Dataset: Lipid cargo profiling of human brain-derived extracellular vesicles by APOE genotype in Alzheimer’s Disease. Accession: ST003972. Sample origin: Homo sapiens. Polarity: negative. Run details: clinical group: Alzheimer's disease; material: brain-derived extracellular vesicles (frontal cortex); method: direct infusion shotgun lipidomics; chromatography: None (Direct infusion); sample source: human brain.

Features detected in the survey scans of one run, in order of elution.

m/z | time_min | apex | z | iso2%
727.530 | 3.14 | 6.0e4 | - | -
630.208 | 3.15 | 5.9e4 | - | -
827.523 | 3.16 | 5.9e4 | - | -
727.475 | 3.17 | 6.3e4 | - | -
788.584 | 3.17 | 5.9e4 | - | -
709.443 | 3.18 | 6.0e4 | - | -
632.493 | 3.18 | 5.7e4 | - | -
736.406 | 3.19 | 6.1e4 | - | -
773.555 | 3.19 | 6.1e4 | - | -
668.380 | 3.20 | 6.4e4 | - | -
710.953 | 3.20 | 6.0e4 | - | -
571.498 | 3.20 | 6.0e4 | - | -
847.628 | 3.24 | 6.6e4 | - | -
746.514 | 3.24 | 6.5e4 | - | -
661.548 | 3.24 | 6.2e4 | - | -
807.553 | 3.24 | 6.1e4 | - | -
697.483 | 3.24 | 5.6e4 | - | -
910.941 | 3.24 | 5.1e4 | - | -
782.569 | 3.25 | 6.0e4 | - | -
902.937 | 3.25 | 5.2e4 | - | -
608.321 | 3.27 | 5.3e4 | - | -
647.467 | 3.30 | 5.9e4 | - | -
715.511 | 3.30 | 5.9e4 | - | -
648.354 | 3.30 | 5.5e4 | - | -
853.510 | 3.31 | 6.4e4 | - | -
654.364 | 3.31 | 5.3e4 | - | -
878.668 | 3.31 | 6.6e4 | - | -
875.679 | 3.34 | 6.3e4 | - | -
874.583 | 3.37 | 5.8e4 | - | -
820.547 | 3.38 | 6.5e4 | - | -
823.628 | 3.38 | 6.3e4 | - | -
853.509 | 3.38 | 6.0e4 | - | -
583.288 | 3.38 | 6.0e4 | - | -
630.208 | 3.38 | 5.9e4 | - | -
871.537 | 3.38 | 5.8e4 | - | -
731.489 | 3.39 | 6.2e4 | - | -
701.496 | 3.39 | 5.7e4 | - | -
867.523 | 3.42 | 6.5e4 | - | -
560.592 | 3.43 | 6.5e4 | - | -
937.944 | 3.45 | 6.4e4 | - | -
851.529 | 3.45 | 6.3e4 | - | -
828.540 | 3.45 | 6.5e4 | - | -
728.527 | 3.45 | 6.5e4 | - | -
744.484 | 3.45 | 5.5e4 | - | -
682.575 | 3.45 | 4.9e4 | - | -
675.942 | 3.46 | 5.8e4 | - | -
781.574 | 3.51 | 6.6e4 | - | -
723.518 | 3.52 | 6.2e4 | - | -
901.629 | 3.52 | 5.2e4 | - | -
714.303 | 3.52 | 5.6e4 | - | -
614.529 | 3.54 | 5.6e4 | - | -
735.522 | 3.55 | 6.6e4 | - | -
785.518 | 3.56 | 6.1e4 | - | -
835.648 | 3.57 | 6.0e4 | - | -
781.538 | 3.57 | 5.9e4 | - | -
827.522 | 3.58 | 5.8e4 | - | -
763.527 | 3.58 | 5.9e4 | - | -
873.680 | 3.59 | 6.4e4 | - | -
671.596 | 3.59 | 4.8e4 | - | -
903.610 | 3.60 | 4.9e4 | - | -
619.290 | 3.61 | 6.1e4 | - | -
810.495 | 3.61 | 6.1e4 | - | -
896.493 | 3.61 | 5.6e4 | - | -
846.531 | 3.61 | 5.4e4 | - | -
630.208 | 3.61 | 5.2e4 | - | -
819.493 | 3.62 | 6.4e4 | - | -
650.369 | 3.62 | 6.3e4 | - | -
756.557 | 3.62 | 6.0e4 | - | -
768.959 | 3.62 | 5.8e4 | - | -
741.489 | 3.62 | 5.5e4 | - | -
817.506 | 3.63 | 6.5e4 | - | -
701.496 | 3.63 | 6.5e4 | - | -
608.322 | 3.63 | 6.1e4 | - | -
851.528 | 3.63 | 5.9e4 | - | -
908.927 | 3.63 | 5.4e4 | - | -
647.467 | 3.64 | 5.6e4 | - | -
889.583 | 3.64 | 5.4e4 | - | -
755.543 | 3.64 | 5.3e4 | - | -
746.514 | 3.65 | 6.6e4 | - | -
813.585 | 3.65 | 5.8e4 | - | -
851.565 | 3.65 | 5.3e4 | - | -
827.565 | 3.66 | 6.5e4 | - | -
664.348 | 3.68 | 6.6e4 | - | -
661.548 | 3.68 | 5.9e4 | - | -
731.490 | 3.68 | 5.7e4 | - | -
739.475 | 3.68 | 5.2e4 | - | -
729.565 | 3.69 | 6.5e4 | - | -
975.837 | 3.69 | 6.3e4 | - | -
867.524 | 3.70 | 6.5e4 | - | -
580.965 | 3.70 | 5.9e4 | - | -
830.555 | 3.71 | 5.7e4 | - | -
986.939 | 3.71 | 5.5e4 | - | -
875.679 | 3.71 | 5.2e4 | - | -
755.544 | 3.71 | 5.1e4 | - | -
622.373 | 3.72 | 6.5e4 | - | -
700.486 | 3.72 | 6.4e4 | - | -
652.481 | 3.72 | 5.2e4 | - | -
750.503 | 3.72 | 6.1e4 | - | -
828.541 | 3.73 | 5.1e4 | - | -
724.530 | 3.73 | 5.0e4 | - | -
